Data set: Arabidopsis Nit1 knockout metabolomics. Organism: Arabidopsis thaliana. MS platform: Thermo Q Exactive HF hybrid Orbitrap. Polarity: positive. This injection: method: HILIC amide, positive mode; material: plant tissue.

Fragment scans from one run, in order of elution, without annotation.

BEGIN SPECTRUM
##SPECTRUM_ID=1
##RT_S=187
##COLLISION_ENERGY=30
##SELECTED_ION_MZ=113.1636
#m/z  intensidad
66.1156  111
69.1374  2405
113.1635  9999
END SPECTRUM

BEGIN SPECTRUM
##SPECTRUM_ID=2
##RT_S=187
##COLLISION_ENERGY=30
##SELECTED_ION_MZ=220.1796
#m/z  intensidad
90.0550  4239
142.0031  3749
190.0941  3884
203.1116  3177
216.7619  9999
END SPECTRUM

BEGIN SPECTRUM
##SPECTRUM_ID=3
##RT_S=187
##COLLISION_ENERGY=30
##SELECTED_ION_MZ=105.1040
#m/z  intensidad
58.0655  628
59.0687  806
60.0811  6391
61.0844  9999
END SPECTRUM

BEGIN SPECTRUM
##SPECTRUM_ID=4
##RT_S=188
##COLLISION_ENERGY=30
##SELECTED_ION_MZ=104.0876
#m/z  intensidad
58.0655  666
60.0811  9999
END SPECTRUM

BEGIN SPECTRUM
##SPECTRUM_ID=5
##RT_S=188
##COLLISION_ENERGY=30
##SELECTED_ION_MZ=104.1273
#m/z  intensidad
58.0654  787
60.0811  9999
END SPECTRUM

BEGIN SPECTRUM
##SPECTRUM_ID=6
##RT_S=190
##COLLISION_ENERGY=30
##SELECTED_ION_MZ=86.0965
#m/z  intensidad
69.0700  695
86.0965  9999
END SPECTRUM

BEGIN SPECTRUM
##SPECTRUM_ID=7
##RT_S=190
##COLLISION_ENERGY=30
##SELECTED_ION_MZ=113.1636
#m/z  intensidad
52.0346  2771
67.0543  4468
70.0289  3985
85.0638  2737
95.0129  9999
95.0497  3112
96.0078  3010
END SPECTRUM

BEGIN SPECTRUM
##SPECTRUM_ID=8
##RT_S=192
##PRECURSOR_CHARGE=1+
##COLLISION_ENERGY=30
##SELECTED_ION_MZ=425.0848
#m/z  intensidad
168.1770  282
184.0733  2805
225.9782  285
263.0312  582
367.1364  1865
425.0840  9999
END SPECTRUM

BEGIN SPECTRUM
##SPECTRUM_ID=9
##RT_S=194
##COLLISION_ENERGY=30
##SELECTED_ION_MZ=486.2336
#m/z  intensidad
83.0856  1047
100.1121  9999
END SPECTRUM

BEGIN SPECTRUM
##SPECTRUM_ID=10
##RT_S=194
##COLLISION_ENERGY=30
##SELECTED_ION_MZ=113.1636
#m/z  intensidad
67.0544  9999
70.0288  4750
70.0655  8465
85.0650  5160
96.0083  5123
96.0810  6697
END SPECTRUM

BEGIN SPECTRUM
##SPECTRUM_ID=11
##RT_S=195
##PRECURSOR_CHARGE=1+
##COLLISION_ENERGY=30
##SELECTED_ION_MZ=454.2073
#m/z  intensidad
83.0856  1202
100.1122  9999
END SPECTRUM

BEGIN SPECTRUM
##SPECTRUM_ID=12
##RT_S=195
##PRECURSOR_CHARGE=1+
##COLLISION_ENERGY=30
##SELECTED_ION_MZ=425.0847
#m/z  intensidad
105.9254  257
184.0732  1692
367.1364  812
425.0839  9999
END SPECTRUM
